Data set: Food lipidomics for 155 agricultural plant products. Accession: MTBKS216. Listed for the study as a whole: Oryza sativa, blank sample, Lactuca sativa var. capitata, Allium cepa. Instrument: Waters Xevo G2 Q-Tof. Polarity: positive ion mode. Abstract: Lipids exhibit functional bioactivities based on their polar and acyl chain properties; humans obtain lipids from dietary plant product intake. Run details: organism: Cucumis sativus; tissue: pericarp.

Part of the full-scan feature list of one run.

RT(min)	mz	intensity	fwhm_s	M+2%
1.88	597.395	3.9e2	4	-
1.89	423.354	9.0e2	2	-
1.89	169.133	6.4e2	1	-
1.89	586.437	4.5e2	3	-
1.89	613.226	3.7e2	4	-
1.89	207.156	3.5e2	2	-
1.90	520.321	6.5e2	3	-
1.90	1018.587	6.2e2	5	-
1.90	617.409	5.9e2	2	-
1.90	714.473	4.1e2	3	-
1.91	1018.603	7.0e2	3	-
1.92	344.318	1.3e3	5	-
1.92	615.400	1.2e3	5	-
1.92	170.128	8.2e2	5	-
1.92	363.309	7.7e2	2	-
1.92	617.241	5.3e2	5	-
1.92	633.406	5.1e2	10	-
1.92	167.106	3.6e2	4	-
1.93	602.430	1.4e3	10	-
1.93	455.307	5.5e2	2	-
1.93	345.319	5.2e2	3	-
1.93	349.270	4.9e2	6	-
1.93	842.525	4.7e2	2	-
1.94	522.349	6.6e2	9	-
1.95	567.422	5.5e2	3	-
1.95	278.245	4.8e2	3	-
1.96	319.285	3.6e2	3	-
1.97	616.392	3.9e2	4	-
1.97	153.126	3.8e2	11	-
1.98	285.218	4.1e2	6	-
1.98	359.280	3.6e2	7	-
1.99	1033.076	1.5e3	5	-
1.99	1033.818	1.2e3	4	-
1.99	1032.825	6.8e2	5	-
1.99	149.022	3.9e2	8	-
2.00	1377.088	5.4e2	4	-
2.00	190.952	5.3e2	5	-
2.00	459.167	3.7e2	7	-
2.01	384.311	1.2e3	5	-
2.01	702.470	9.6e2	4	-
2.01	279.233	7.8e2	6	-
2.01	1083.220	5.9e2	5	-
2.01	392.280	4.4e2	5	-
2.01	615.402	3.9e2	4	-
2.04	1022.822	8.0e2	4	-
2.04	299.147	7.7e2	7	-
2.04	1023.070	7.0e2	6	-
2.04	688.481	3.6e2	5	-
2.04	165.126	3.5e2	4	-
2.05	155.114	5.9e2	4	-
2.05	633.400	4.2e2	5	-
2.06	601.421	1.6e3	18	-
2.06	520.334	8.0e2	4	-
2.06	255.233	4.0e2	7	-
2.07	1026.334	4.8e2	4	-
2.07	199.171	7.5e2	3	-
2.07	617.417	6.2e2	6	-
2.07	1026.577	5.3e2	1	-
2.08	548.364	7.7e2	5	-
2.08	185.151	6.6e2	1	-
2.08	674.446	4.1e2	3	-
2.08	227.200	3.8e2	2	-
2.08	630.425	4.4e2	2	-
2.08	522.341	3.9e2	1	-
2.09	686.442	7.8e2	1	-
2.09	609.453	6.3e2	3	-
2.09	602.436	1.2e3	3	-
2.09	171.151	7.1e2	13	-
2.09	813.510	5.8e2	3	-
2.09	822.545	4.8e2	2	82
2.09	391.288	4.4e2	3	-
2.09	520.350	3.8e2	2	-
2.09	856.524	3.5e2	1	-
2.09	787.493	7.0e2	3	-
2.09	147.927	5.9e2	2	-
2.09	603.431	5.8e2	4	-
2.09	830.493	4.6e2	2	-
2.09	567.427	4.2e2	3	-
2.10	602.409	7.9e2	3	-
2.10	674.436	5.0e2	2	-
2.10	609.445	4.9e2	3	-
2.10	631.428	3.8e2	5	-
2.10	826.485	3.6e2	3	-
2.10	336.325	8.7e2	3	-
2.10	147.933	8.3e2	18	-
2.10	646.461	4.7e2	8	-
2.11	822.527	4.7e2	3	-
2.11	286.223	4.7e2	2	-
2.11	813.527	3.5e2	2	-
2.12	602.426	1.5e3	11	-
2.12	686.448	6.0e2	1	-
2.12	599.412	5.4e2	6	-
2.12	467.384	4.5e2	2	-
2.12	788.517	4.1e2	1	-
2.12	585.428	1.4e3	16	-
2.12	688.495	4.7e2	4	-
2.12	142.123	4.2e2	1	-
2.12	228.201	4.1e2	2	-
2.13	838.527	1.4e3	4	-
2.13	845.509	1.0e3	3	-
2.13	799.491	8.2e2	5	-
2.13	1033.593	6.8e2	5	-
2.13	188.961	9.0e2	7	-
2.13	1371.435	8.4e2	4	-
2.13	259.205	6.3e2	4	-
2.13	1033.816	5.3e2	2	-
2.13	770.452	1.0e3	2	-
2.13	583.410	9.7e2	12	-
2.13	1033.568	6.7e2	6	-
2.13	1371.415	6.3e2	3	-
2.14	700.455	1.2e3	4	-
2.14	169.133	7.1e2	4	-
2.14	1033.094	7.0e2	2	-
2.15	861.497	1.2e3	4	-
2.15	1033.338	5.2e2	5	-
2.15	171.135	4.3e2	7	-
2.16	1032.574	8.3e2	3	-
2.16	312.359	7.2e2	4	-
2.16	358.372	5.7e2	4	-
2.16	255.233	4.5e2	14	-
2.16	674.438	3.5e2	3	-
2.17	633.407	6.7e2	6	-
2.17	615.407	4.2e2	3	-
2.17	554.369	3.8e2	4	-
2.18	375.269	8.3e2	6	-
2.18	184.077	6.7e2	6	-
2.18	517.286	6.7e2	3	-
2.18	620.445	5.5e2	5	-
2.18	128.108	5.2e2	14	-
2.19	184.074	8.6e2	7	-
2.19	393.274	8.2e2	3	-
2.19	567.312	5.4e2	5	-
2.19	1078.547	3.6e2	5	-
2.19	691.243	3.5e2	4	-
2.20	588.366	7.8e2	5	-
2.20	624.438	4.9e2	6	-
2.20	658.408	3.5e2	5	-
2.24	170.134	7.0e2	5	-
2.25	704.484	9.0e2	4	-
2.25	584.419	5.3e2	7	-
2.25	593.276	3.8e2	4	-
2.26	704.473	4.6e2	9	-
2.27	149.023	6.6e2	12	-
2.27	660.465	5.8e2	3	-
2.27	599.416	4.8e2	6	-
2.27	812.509	3.9e2	6	-
2.28	586.430	4.9e2	8	-
2.29	241.182	1.4e3	5	-
2.29	620.437	3.8e2	3	-
2.31	386.322	6.2e2	7	-
2.34	800.513	1.2e3	5	-
2.34	483.385	6.6e2	4	-
2.34	591.257	3.4e2	6	-
2.35	650.451	5.9e2	6	-
2.35	592.265	5.4e2	5	-
2.36	772.471	8.7e2	5	-
2.36	616.428	4.7e2	7	-
2.36	187.132	3.8e2	6	-
2.36	646.462	9.1e2	6	-
2.36	813.518	3.7e2	7	-
2.36	661.469	3.5e2	9	-
2.37	646.450	1.3e3	2	-
2.37	616.417	6.6e2	5	-
2.37	188.957	6.1e2	9	-
2.37	520.346	1.4e3	4	-
2.37	1083.544	6.0e2	2	-
2.37	801.518	5.8e2	2	-
2.37	647.462	5.6e2	7	-
2.38	147.928	9.6e2	4	-
2.38	170.130	9.0e2	20	-
2.38	755.447	7.4e2	3	-
2.39	385.127	8.8e2	1	-
2.39	580.405	5.5e2	6	-
2.40	702.471	1.3e3	7	-
2.40	387.130	1.1e3	3	-
2.40	617.412	1.0e3	4	-
2.40	580.391	8.4e2	5	-
2.40	392.203	5.0e2	3	-
2.40	810.527	3.9e2	5	-
2.41	301.215	5.8e2	5	-
2.41	690.506	5.0e2	4	-
2.42	601.353	7.4e2	4	-
2.42	183.147	3.9e2	11	-
2.42	660.422	3.8e2	5	-
2.43	680.487	1.2e3	5	-
2.43	586.421	7.9e2	6	-
2.43	171.152	7.1e2	12	-
2.43	581.381	5.6e2	4	-
2.43	623.400	4.9e2	5	-
2.43	285.213	4.6e2	3	-
2.43	623.426	3.6e2	6	-
2.45	582.409	5.2e2	10	-
2.46	593.267	4.6e2	3	-
2.47	660.476	7.1e2	7	-
2.47	170.133	6.1e2	4	-
2.47	827.536	5.5e2	4	-
2.48	639.434	3.7e2	3	-
2.49	790.522	1.2e3	8	-
2.49	149.022	3.5e2	10	-
2.50	348.309	8.0e2	3	-
2.50	748.484	6.4e2	5	-
2.50	491.353	5.0e2	9	-
2.50	696.499	4.5e2	11	-
2.53	696.483	1.2e3	6	-
2.53	617.409	1.2e3	8	-
2.53	167.107	9.0e2	11	-
2.53	547.403	5.7e2	7	-
2.53	602.329	5.3e2	9	-
2.53	139.123	4.3e2	8	-
2.53	814.534	3.9e2	9	-
2.55	568.405	7.9e2	8	-
2.55	199.171	5.3e2	15	-
2.55	391.283	4.3e2	9	-
2.55	509.352	3.6e2	11	-
2.55	679.478	3.6e2	6	-
2.57	840.551	8.1e2	13	-
2.57	183.143	3.8e2	9	-
2.57	270.282	3.5e2	5	-
2.59	1078.224	9.4e2	9	-
2.59	361.258	4.2e2	12	-
2.59	625.448	3.5e2	9	-
2.61	1078.545	5.6e2	10	-
2.61	1077.559	5.4e2	3	-
2.61	582.419	4.5e2	6	-
2.61	812.557	3.9e2	4	-
2.61	271.203	3.5e2	7	-
2.62	688.489	6.5e2	7	-
2.62	690.476	6.5e2	11	-
2.63	824.551	1.3e3	7	-
2.63	420.781	7.0e2	3	-
2.63	822.529	4.3e2	9	-
2.65	190.957	9.3e2	31	-
2.66	171.147	9.2e2	15	-
2.66	271.274	8.2e2	7	-
2.66	619.426	5.8e2	6	-
2.66	566.374	5.7e2	7	-
2.69	975.566	4.6e2	4	-
2.71	188.959	8.3e2	14	-
2.71	235.169	4.1e2	6	-
2.71	690.521	3.5e2	7	-
2.72	221.154	1.3e3	4	-
2.72	349.275	9.8e2	5	-
2.72	992.569	7.9e2	4	-
2.72	129.103	3.7e2	7	-
2.73	600.322	1.1e3	6	-
2.73	171.153	4.8e2	16	-
2.73	229.197	3.8e2	4	-
2.75	788.529	5.0e2	6	-
2.75	492.361	4.5e2	5	-
2.75	391.291	4.2e2	7	-
2.76	848.568	4.5e2	8	-
2.76	826.534	4.0e2	5	-
2.77	792.522	1.0e3	6	-
2.77	328.319	6.9e2	9	-
2.77	806.559	6.5e2	5	-
2.77	843.565	3.7e2	7	-
2.79	832.527	4.5e2	4	-
2.79	128.112	4.1e2	3	-
2.81	428.789	6.6e2	6	-
2.81	149.023	4.9e2	8	-
2.83	777.508	1.2e3	11	-
2.83	788.564	3.6e2	4	-
2.83	142.123	3.6e2	8	-
2.84	420.788	1.6e3	5	-
2.84	170.127	7.4e2	14	-
2.84	171.144	7.2e2	3	-
2.84	301.218	4.3e2	5	-
2.84	328.310	4.2e2	8	-
2.85	549.410	4.6e2	6	-
2.86	644.472	7.2e2	7	-
2.86	199.169	6.6e2	13	-
2.86	207.160	3.4e2	5	-
2.87	712.491	3.8e2	9	-
2.89	442.798	1.2e3	4	-
2.89	147.931	1.1e3	48	-
2.89	423.786	8.2e2	8	-
2.89	411.275	6.8e2	8	-
2.89	688.489	4.4e2	16	-
2.89	211.168	4.4e2	7	-
2.89	349.262	4.4e2	4	-
2.90	184.071	1.4e3	6	-
2.90	350.261	1.2e3	6	-
2.90	778.514	9.8e2	6	-
2.90	747.481	5.6e2	5	-
2.90	707.459	5.2e2	4	-
2.90	645.476	5.0e2	7	-
2.90	683.523	4.3e2	5	-
2.90	846.548	3.6e2	11	-
2.92	821.557	1.0e3	8	-
2.92	819.547	4.6e2	12	-
2.95	866.582	1.2e3	6	-
2.95	433.276	9.6e2	7	-
2.95	410.772	9.4e2	10	-
2.95	427.360	8.7e2	8	-
2.95	190.956	7.1e2	7	-
2.95	818.569	5.8e2	8	-
2.95	411.281	5.1e2	10	-
2.95	183.142	3.8e2	10	-
2.97	627.465	1.2e3	6	26
2.97	865.579	1.1e3	4	-
2.97	838.567	1.0e3	5	-
2.97	811.507	1.0e3	6	-
2.97	852.581	9.5e2	4	-
2.97	845.479	7.8e2	6	-
2.97	609.449	7.5e2	6	-
2.97	815.511	3.9e2	6	-
2.98	774.507	1.1e3	7	-
2.98	341.305	7.5e2	6	-
2.98	660.471	5.4e2	7	-
2.99	241.159	4.5e2	8	-
2.99	771.502	3.5e2	6	-
3.01	780.516	9.9e2	5	-
3.01	587.457	5.8e2	5	-
3.01	618.418	4.2e2	4	-
3.01	408.782	3.7e2	4	-
3.02	343.267	6.6e2	8	-
3.02	279.160	5.6e2	6	-
3.02	799.553	5.5e2	8	-
3.02	799.587	4.2e2	5	-
3.03	604.444	1.0e3	8	-
3.03	429.372	9.6e2	7	-
3.03	169.133	8.0e2	10	-
3.03	128.105	5.7e2	13	-
3.03	419.775	3.5e2	9	-
3.04	427.354	1.2e3	11	-
3.04	568.397	6.3e2	2	-
3.04	411.358	6.0e2	5	-
3.04	714.508	4.3e2	17	-
3.04	821.534	4.1e2	12	-
3.05	442.290	1.5e3	6	-
3.05	599.416	1.1e3	7	-
3.05	807.515	8.0e2	8	-
3.05	688.504	5.5e2	6	-
3.05	780.547	4.7e2	10	-
3.05	125.107	3.7e2	14	-
3.08	351.270	1.5e3	13	-
3.08	964.618	1.4e3	5	-
3.08	443.798	1.1e3	10	-
3.08	184.074	1.0e3	19	-
3.08	129.101	4.8e2	13	-
3.11	777.515	9.7e2	13	-
3.11	771.528	6.0e2	7	-
3.15	712.512	9.7e2	13	-
3.15	598.419	9.5e2	13	-
3.15	414.377	8.3e2	8	-
3.15	664.499	7.5e2	12	-
3.15	411.785	6.0e2	9	-
3.15	832.561	3.9e2	7	-
3.18	549.412	1.4e3	7	-
3.18	815.552	7.2e2	14	-
3.18	280.155	4.6e2	15	-
3.19	333.259	9.6e2	12	-
3.19	171.146	5.2e2	13	-
3.19	629.474	5.2e2	8	-
3.19	588.461	4.7e2	12	-
3.19	128.108	4.6e2	29	-
3.19	425.378	4.5e2	11	-
3.22	410.775	8.8e2	11	-
3.22	190.956	7.6e2	19	-
3.22	566.393	7.0e2	11	-
3.25	402.284	1.5e3	7	-
3.25	392.774	1.1e3	12	-
3.25	602.433	9.6e2	11	-
3.25	351.768	8.7e2	11	-
3.25	188.958	7.8e2	53	-
3.25	799.568	6.3e2	17	-
3.25	613.453	5.9e2	7	-
3.25	582.417	3.8e2	7	-
3.29	774.556	1.1e3	16	-
3.29	782.544	3.8e2	17	-
3.32	171.150	8.9e2	11	-
3.32	207.159	4.2e2	17	-
3.33	773.548	9.4e2	21	-
3.33	149.931	9.0e2	42	-
3.33	714.493	6.3e2	15	-
3.36	750.508	1.6e3	7	-
3.36	794.529	1.2e3	13	-
3.36	167.036	7.0e2	13	-
3.36	775.557	6.7e2	12	-
3.36	841.581	5.7e2	15	-
3.36	788.530	5.6e2	8	-
3.36	710.464	4.5e2	17	-
3.40	409.381	1.4e3	10	-
3.40	566.409	8.4e2	18	-
3.40	609.466	8.0e2	13	-
3.40	730.485	7.6e2	9	-
3.40	169.131	7.5e2	16	-
3.40	183.143	3.7e2	10	-
3.43	414.304	6.7e2	15	-
3.43	691.512	6.1e2	11	-
3.43	806.549	4.8e2	12	-
3.45	149.025	1.6e3	17	-
3.45	322.265	1.5e3	15	-
3.47	307.244	1.3e3	7	-
3.50	337.272	9.1e2	12	-
3.50	335.244	7.9e2	9	-
3.54	854.626	9.3e2	12	-
3.54	809.564	5.2e2	12	-
3.58	571.473	6.1e2	8	-
3.61	184.075	7.9e2	8	-
